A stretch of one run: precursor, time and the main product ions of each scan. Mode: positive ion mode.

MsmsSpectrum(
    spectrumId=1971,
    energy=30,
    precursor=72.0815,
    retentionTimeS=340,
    peakList=[(72.0814, 999), (70.0658, 8), (57.0581, 12), (55.0551, 66)]
)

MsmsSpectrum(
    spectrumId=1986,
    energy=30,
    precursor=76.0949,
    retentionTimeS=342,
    peakList=[(76.0948, 999), (74.0971, 131), (74.0607, 9), (60.0681, 6), (59.0685, 38), (58.0661, 7), (51.0238, 8)]
)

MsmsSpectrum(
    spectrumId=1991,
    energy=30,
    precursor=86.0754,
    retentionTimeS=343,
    peakList=[(70.0739, 57), (69.0706, 999), (58.0660, 75), (57.0581, 182), (56.0503, 45)]
)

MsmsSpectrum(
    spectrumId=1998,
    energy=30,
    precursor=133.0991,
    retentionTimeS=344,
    peakList=[(87.1003, 71), (86.0969, 999), (69.0706, 42)]
)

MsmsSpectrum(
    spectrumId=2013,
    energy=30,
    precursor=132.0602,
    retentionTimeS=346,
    peakList=[(87.1003, 62), (86.0969, 999), (69.0706, 55)]
)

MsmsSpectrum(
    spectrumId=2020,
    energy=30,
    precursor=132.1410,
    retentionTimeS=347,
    peakList=[(87.1003, 66), (86.0969, 999), (69.0706, 61)]
)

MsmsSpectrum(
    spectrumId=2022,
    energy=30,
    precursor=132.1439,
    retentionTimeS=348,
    peakList=[(87.1002, 64), (86.0969, 999), (69.0706, 63)]
)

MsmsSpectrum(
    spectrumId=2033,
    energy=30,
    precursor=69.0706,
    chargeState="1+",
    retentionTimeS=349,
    peakList=[(69.0706, 790), (67.0550, 210), (55.0187, 34), (54.0109, 120), (53.9983, 23), (53.0395, 129), (53.0031, 999)]
)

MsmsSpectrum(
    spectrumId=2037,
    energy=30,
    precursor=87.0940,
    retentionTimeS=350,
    peakList=[(70.0739, 75), (69.0706, 999), (67.0549, 26), (58.0660, 85), (57.0582, 217), (56.0504, 56)]
)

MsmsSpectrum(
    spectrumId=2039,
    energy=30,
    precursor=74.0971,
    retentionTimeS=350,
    peakList=[(74.0970, 114), (72.0814, 999), (57.0581, 26), (55.0551, 124)]
)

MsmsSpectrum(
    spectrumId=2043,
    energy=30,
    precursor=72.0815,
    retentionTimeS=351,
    peakList=[(72.0814, 999), (70.0658, 8), (57.0582, 19), (55.0551, 94)]
)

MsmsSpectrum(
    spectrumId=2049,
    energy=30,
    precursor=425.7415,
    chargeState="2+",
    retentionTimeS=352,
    peakList=[(605.3026, 62), (577.3074, 49), (494.2721, 94), (466.2762, 53), (427.4411, 78), (257.1966, 54), (253.1290, 111), (244.1890, 140), (242.1492, 52), (235.1184, 94), (225.1233, 47), (212.0945, 59), (208.0965, 49), (166.0609, 51), (156.0766, 53), (146.0632, 52), (132.1018, 132), (131.1179, 243), (116.0707, 464), (110.0715, 122), (86.0969, 999), (70.0658, 194)]
)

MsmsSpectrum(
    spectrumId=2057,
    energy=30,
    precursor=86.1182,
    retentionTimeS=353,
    peakList=[(70.0739, 61), (69.0706, 999), (67.0549, 21), (58.0660, 87), (57.0582, 232), (56.0503, 50)]
)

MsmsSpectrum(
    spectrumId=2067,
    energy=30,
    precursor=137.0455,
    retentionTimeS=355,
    peakList=[(137.0457, 263), (91.1136, 374), (90.1103, 999), (89.1070, 192), (88.1036, 76), (87.1003, 33), (74.0873, 22), (73.0840, 64)]
)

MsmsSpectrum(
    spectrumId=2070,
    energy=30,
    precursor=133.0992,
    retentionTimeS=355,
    peakList=[(87.1003, 69), (86.0969, 999), (69.0706, 72)]
)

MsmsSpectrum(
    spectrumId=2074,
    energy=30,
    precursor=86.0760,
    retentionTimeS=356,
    peakList=[(70.0739, 60), (69.0706, 999), (58.0660, 82), (57.0582, 220), (56.0503, 43)]
)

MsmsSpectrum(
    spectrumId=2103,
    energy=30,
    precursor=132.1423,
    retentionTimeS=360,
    peakList=[(87.1002, 63), (86.0969, 999), (69.0706, 73)]
)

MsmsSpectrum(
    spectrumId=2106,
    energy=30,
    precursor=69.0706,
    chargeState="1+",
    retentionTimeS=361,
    peakList=[(69.0706, 869), (67.0550, 248), (65.0393, 69), (55.0187, 34), (54.0109, 111), (53.0395, 125), (53.0031, 999)]
)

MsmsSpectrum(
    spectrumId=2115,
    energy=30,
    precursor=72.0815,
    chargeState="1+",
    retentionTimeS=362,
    peakList=[(72.0815, 999), (70.0659, 31), (57.0582, 89), (56.0584, 23), (56.0503, 16), (55.0551, 396), (53.0395, 13)]
)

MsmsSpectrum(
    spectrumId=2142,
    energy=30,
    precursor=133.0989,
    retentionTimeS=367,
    peakList=[(87.1003, 70), (86.0969, 999), (69.0706, 70)]
)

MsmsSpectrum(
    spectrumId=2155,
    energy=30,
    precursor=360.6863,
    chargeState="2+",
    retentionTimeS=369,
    peakList=[(577.3080, 83), (289.1577, 73), (240.9653, 590), (199.9866, 124), (194.9600, 81), (151.9833, 182), (147.0763, 78), (132.1018, 119), (132.0113, 649), (129.1022, 175), (122.9392, 96), (120.0389, 137), (118.0322, 223), (116.0707, 999), (110.0715, 316), (88.0672, 158), (86.0969, 195), (86.0605, 236), (84.0813, 77), (73.0291, 94), (72.0815, 104), (70.0658, 479)]
)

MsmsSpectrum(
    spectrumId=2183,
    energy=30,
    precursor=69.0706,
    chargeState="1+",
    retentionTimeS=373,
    peakList=[(69.0706, 502), (67.0550, 167), (67.0424, 31), (65.0394, 72), (55.0426, 22), (55.0187, 31), (54.0109, 67), (53.9983, 33), (53.0395, 92), (53.0031, 999)]
)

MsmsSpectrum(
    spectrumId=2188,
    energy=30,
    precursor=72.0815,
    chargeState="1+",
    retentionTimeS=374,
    peakList=[(72.0815, 999), (70.0658, 12), (57.0581, 100), (56.0584, 26), (56.0504, 16), (55.0551, 498), (53.0394, 14)]
)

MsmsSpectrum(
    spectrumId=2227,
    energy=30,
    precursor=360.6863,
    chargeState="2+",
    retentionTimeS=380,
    peakList=[(605.3041, 36), (577.3082, 92), (468.2444, 79), (450.2339, 70), (447.1980, 40), (440.2497, 47), (289.1577, 80), (251.1497, 57), (187.1438, 46), (171.0763, 42), (156.0766, 63), (129.1022, 227), (118.0863, 77), (117.0741, 53), (116.0707, 999), (110.0715, 320), (86.0969, 108), (84.0813, 115), (84.0449, 59), (72.0815, 78), (70.0658, 505), (70.0295, 47)]
)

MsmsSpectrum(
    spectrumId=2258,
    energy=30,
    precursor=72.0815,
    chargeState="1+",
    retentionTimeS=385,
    peakList=[(72.0815, 999), (57.0582, 172), (56.0584, 45), (56.0503, 24), (55.0551, 815), (53.0395, 22)]
)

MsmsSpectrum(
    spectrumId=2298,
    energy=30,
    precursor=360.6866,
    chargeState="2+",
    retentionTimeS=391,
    peakList=[(577.3085, 91), (468.2446, 68), (450.2335, 63), (440.2501, 52), (317.2001, 143), (289.1577, 98), (251.1497, 62), (226.0818, 94), (175.1439, 63), (156.0766, 48), (129.1022, 277), (118.0863, 123), (117.0740, 58), (116.0707, 999), (110.0714, 327), (89.1078, 44), (86.0969, 118), (84.0812, 108), (84.0449, 74), (72.0814, 91), (70.0658, 481), (70.0295, 47)]
)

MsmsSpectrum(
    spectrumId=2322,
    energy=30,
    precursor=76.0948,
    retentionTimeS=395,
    peakList=[(76.0948, 999), (74.0971, 134), (74.0881, 199), (60.0682, 116), (59.0685, 883), (58.0651, 61), (57.0618, 109)]
)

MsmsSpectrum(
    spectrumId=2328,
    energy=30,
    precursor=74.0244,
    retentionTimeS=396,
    peakList=[(72.0815, 712), (57.0582, 238), (56.0584, 93), (56.0503, 33), (55.0551, 999), (53.0395, 34)]
)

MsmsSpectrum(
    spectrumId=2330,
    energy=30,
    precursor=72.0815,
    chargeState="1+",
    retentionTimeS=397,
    peakList=[(72.0815, 730), (57.0581, 214), (56.0584, 50), (56.0503, 28), (55.0551, 999), (53.0395, 29)]
)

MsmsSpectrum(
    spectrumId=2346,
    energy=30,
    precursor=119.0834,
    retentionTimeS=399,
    peakList=[(74.0881, 33), (73.0848, 60), (72.0814, 999), (55.0551, 72)]
)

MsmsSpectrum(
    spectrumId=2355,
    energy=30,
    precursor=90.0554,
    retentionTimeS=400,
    peakList=[(73.0848, 62), (72.0815, 999)]
)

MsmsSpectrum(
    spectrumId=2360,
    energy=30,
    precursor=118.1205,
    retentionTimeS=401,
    peakList=[(73.0848, 49), (72.0815, 999), (55.0551, 72)]
)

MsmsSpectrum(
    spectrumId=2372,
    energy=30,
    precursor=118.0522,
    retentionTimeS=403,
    peakList=[(73.0848, 53), (72.0815, 999), (55.0551, 78)]
)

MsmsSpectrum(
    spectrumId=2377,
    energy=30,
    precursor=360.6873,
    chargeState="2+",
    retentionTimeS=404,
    peakList=[(577.3093, 84), (468.2443, 68), (318.2033, 142), (317.2001, 748), (289.1578, 87), (251.1496, 57), (226.0817, 96), (211.1074, 170), (209.0553, 53), (187.0898, 288), (156.0768, 64), (130.0862, 71), (129.1022, 575), (118.0864, 259), (117.0740, 56), (116.0707, 999), (110.0715, 315), (86.0969, 171), (84.0813, 202), (84.0448, 69), (72.0815, 191), (70.0658, 456)]
)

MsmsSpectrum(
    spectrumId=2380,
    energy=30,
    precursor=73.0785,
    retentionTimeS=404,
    peakList=[(57.0581, 212), (56.0584, 59), (56.0503, 35), (55.0551, 999), (53.0394, 30)]
)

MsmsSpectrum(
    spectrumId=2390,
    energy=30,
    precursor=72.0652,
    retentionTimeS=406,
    peakList=[(57.0582, 223), (56.0584, 56), (56.0503, 31), (55.0551, 999), (53.0395, 34)]
)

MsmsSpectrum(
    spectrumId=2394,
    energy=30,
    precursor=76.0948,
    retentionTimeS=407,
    peakList=[(76.0948, 727), (74.0971, 21), (74.0882, 53), (60.0682, 159), (59.0685, 999), (58.0651, 64), (57.0618, 104), (57.0528, 23)]
)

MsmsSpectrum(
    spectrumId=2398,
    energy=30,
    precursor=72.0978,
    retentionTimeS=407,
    peakList=[(57.0581, 218), (56.0584, 54), (56.0503, 30), (55.0551, 999), (53.0395, 31)]
)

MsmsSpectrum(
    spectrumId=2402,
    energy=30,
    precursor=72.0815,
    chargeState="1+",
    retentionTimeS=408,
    peakList=[(72.0815, 603), (57.0582, 224), (56.0584, 50), (56.0503, 33), (55.0551, 999), (53.0395, 36)]
)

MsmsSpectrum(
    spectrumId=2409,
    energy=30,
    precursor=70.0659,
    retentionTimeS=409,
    peakList=[(70.0659, 844), (68.0502, 21), (57.0582, 234), (56.0504, 31), (55.0551, 999), (53.0395, 49)]
)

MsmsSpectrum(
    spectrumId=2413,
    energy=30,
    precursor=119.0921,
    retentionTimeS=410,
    peakList=[(73.0848, 51), (72.0815, 999), (55.0551, 80)]
)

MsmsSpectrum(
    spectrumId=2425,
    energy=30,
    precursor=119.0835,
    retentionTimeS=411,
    peakList=[(73.0848, 59), (72.0815, 999), (55.0551, 75)]
)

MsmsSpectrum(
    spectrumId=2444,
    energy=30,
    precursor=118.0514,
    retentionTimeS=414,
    peakList=[(73.0848, 48), (72.0815, 999), (55.0551, 76)]
)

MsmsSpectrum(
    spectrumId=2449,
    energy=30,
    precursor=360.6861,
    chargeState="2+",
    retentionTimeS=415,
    peakList=[(577.3093, 94), (468.2451, 57), (450.2339, 65), (440.2497, 57), (362.2066, 59), (317.2000, 140), (289.1578, 109), (251.1498, 74), (211.1074, 120), (209.0555, 76), (187.0898, 59), (156.0766, 54), (129.1022, 626), (118.0864, 255), (116.0708, 999), (110.0715, 355), (86.0969, 103), (84.0813, 252), (84.0449, 75), (72.0815, 143), (70.0658, 484), (70.0294, 50)]
)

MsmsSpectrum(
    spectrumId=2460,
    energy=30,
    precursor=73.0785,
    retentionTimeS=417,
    peakList=[(57.0582, 231), (56.0584, 63), (56.0503, 34), (55.0551, 999), (53.0395, 28)]
)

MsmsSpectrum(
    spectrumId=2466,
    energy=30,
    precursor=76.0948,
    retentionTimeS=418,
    peakList=[(76.0948, 661), (74.0971, 51), (74.0882, 54), (60.0682, 155), (59.0685, 999), (58.0652, 59), (57.0618, 99), (57.0529, 22)]
)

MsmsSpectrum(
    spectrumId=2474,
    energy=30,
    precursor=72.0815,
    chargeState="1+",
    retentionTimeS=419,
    peakList=[(72.0815, 662), (57.0581, 205), (56.0584, 47), (56.0503, 30), (55.0551, 999), (53.0394, 31)]
)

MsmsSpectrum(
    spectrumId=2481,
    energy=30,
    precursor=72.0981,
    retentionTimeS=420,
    peakList=[(57.0581, 213), (56.0584, 53), (56.0503, 34), (55.0551, 999), (53.0395, 27)]
)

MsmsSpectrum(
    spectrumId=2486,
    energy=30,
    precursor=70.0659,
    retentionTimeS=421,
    peakList=[(70.0658, 999), (68.0502, 15), (57.0581, 21), (55.0551, 97), (53.0395, 7)]
)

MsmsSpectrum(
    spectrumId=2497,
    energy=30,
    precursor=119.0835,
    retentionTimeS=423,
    peakList=[(73.0848, 59), (72.0815, 999), (55.0551, 69)]
)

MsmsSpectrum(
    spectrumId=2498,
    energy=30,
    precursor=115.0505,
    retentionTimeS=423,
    peakList=[(70.0658, 999)]
)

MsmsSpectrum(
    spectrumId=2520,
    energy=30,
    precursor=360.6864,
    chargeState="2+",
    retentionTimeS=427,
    peakList=[(605.3027, 49), (577.3083, 98), (468.2445, 66), (450.2337, 69), (447.1978, 53), (440.2501, 48), (355.1603, 46), (317.2000, 125), (289.1577, 99), (251.1498, 65), (187.0899, 48), (156.0766, 64), (129.1022, 497), (118.0864, 64), (117.0741, 57), (116.0708, 999), (110.0715, 297), (86.0969, 114), (84.0813, 172), (84.0449, 82), (70.0659, 535), (70.0295, 82)]
)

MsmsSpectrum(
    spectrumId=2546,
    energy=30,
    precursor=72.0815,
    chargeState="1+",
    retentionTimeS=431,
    peakList=[(72.0815, 999), (70.0658, 346), (57.0582, 133), (56.0584, 35), (56.0503, 17), (55.0551, 630), (53.0395, 20)]
)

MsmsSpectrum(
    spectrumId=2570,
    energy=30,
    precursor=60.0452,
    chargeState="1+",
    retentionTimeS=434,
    peakList=[(60.0452, 999), (58.0660, 198), (57.9880, 19), (56.0504, 6)]
)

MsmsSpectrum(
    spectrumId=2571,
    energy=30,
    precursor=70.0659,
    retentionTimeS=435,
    peakList=[(70.0658, 999), (68.0502, 12)]
)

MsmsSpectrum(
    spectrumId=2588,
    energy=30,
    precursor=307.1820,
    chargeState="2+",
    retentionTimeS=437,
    peakList=[(330.1917, 278), (305.1339, 999), (288.1266, 182), (287.1233, 342), (284.1793, 78), (270.1160, 89), (269.1129, 180), (251.1024, 128), (234.0955, 76), (233.0917, 139), (228.1057, 173), (227.1024, 387), (209.0919, 107), (191.0813, 149), (184.9560, 158), (156.0767, 296), (132.0114, 97), (129.1022, 111), (116.0708, 115), (110.0715, 313), (84.0813, 117), (70.0659, 112)]
)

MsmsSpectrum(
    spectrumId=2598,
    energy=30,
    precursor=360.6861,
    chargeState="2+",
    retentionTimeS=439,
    peakList=[(318.2031, 69), (317.2001, 439), (242.1860, 53), (215.1387, 63), (212.0950, 71), (187.1439, 99), (187.0898, 166), (156.0766, 75), (146.0269, 129), (130.1055, 57), (129.1022, 999), (118.0864, 106), (117.0741, 53), (116.0708, 794), (110.0715, 182), (102.0554, 57), (101.1076, 75), (86.0969, 217), (84.0813, 333), (84.0449, 67), (72.0815, 108), (70.0659, 436)]
)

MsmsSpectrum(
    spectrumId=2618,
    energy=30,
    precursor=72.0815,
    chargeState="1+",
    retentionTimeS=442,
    peakList=[(72.0815, 999), (70.0659, 79), (57.0582, 47), (56.0584, 13), (56.0503, 6), (55.0551, 246), (53.0395, 8)]
)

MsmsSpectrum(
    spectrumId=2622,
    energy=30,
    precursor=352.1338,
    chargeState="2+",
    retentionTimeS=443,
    peakList=[(336.0571, 230), (272.0405, 310), (266.1241, 169), (259.6269, 188), (253.1291, 229), (251.0956, 536), (202.0166, 534), (194.0845, 258), (158.0923, 684), (156.0766, 870), (152.9910, 562), (150.0584, 283), (146.0269, 180), (129.1022, 197), (118.0863, 223), (116.0708, 356), (114.0374, 432), (110.0715, 999), (104.0531, 196), (84.0813, 319), (72.0815, 472), (70.0658, 561)]
)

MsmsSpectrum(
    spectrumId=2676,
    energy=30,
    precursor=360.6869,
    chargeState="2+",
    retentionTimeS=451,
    peakList=[(577.3085, 67), (344.1122, 104), (317.2000, 78), (316.1365, 166), (316.1172, 113), (315.1333, 999), (300.1222, 67), (298.1069, 199), (283.0960, 203), (270.1122, 69), (269.1279, 166), (254.1171, 252), (251.1498, 66), (240.1015, 268), (237.0906, 138), (235.0750, 67), (129.1022, 412), (116.0708, 787), (110.0715, 261), (86.0969, 110), (84.0813, 166), (70.0659, 414)]
)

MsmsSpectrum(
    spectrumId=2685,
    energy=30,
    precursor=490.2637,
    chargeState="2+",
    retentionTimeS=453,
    peakList=[(333.2130, 138), (246.1809, 140), (219.0433, 100), (216.1341, 675), (215.1390, 251), (198.1236, 101), (197.1284, 196), (182.0811, 265), (173.0920, 417), (165.0547, 161), (157.0971, 100), (136.0757, 113), (130.1056, 81), (129.1023, 999), (116.0708, 377), (110.0715, 145), (101.0713, 220), (86.0970, 226), (84.0813, 129), (84.0450, 87), (72.0815, 168), (70.0659, 274)]
)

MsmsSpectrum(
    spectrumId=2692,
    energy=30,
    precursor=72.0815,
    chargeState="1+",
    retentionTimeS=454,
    peakList=[(72.0815, 999), (70.0659, 5), (57.0582, 10), (55.0551, 56)]
)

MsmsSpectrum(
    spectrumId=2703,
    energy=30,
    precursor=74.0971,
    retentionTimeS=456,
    peakList=[(74.0971, 128), (72.0815, 999), (55.0551, 50)]
)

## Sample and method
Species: Mus musculus gut microbiota
MS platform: Thermo Q Exactive Orbitrap
Study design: Fecal microbiota from mice were cultured anaerobically with 13C-labelled inulin or 13C-cellulose to trace fiber-derived metabolites. The design pairs each mouse sample across the two fibers, and the culture medium was analysed by stable isotope-resolved metabolomics.
Treatment: 13C-cellulose
Time: 24 h
Method: HILIC positive mode
Material: culture medium of fecal microbiota
Dose: 4 g/L
Data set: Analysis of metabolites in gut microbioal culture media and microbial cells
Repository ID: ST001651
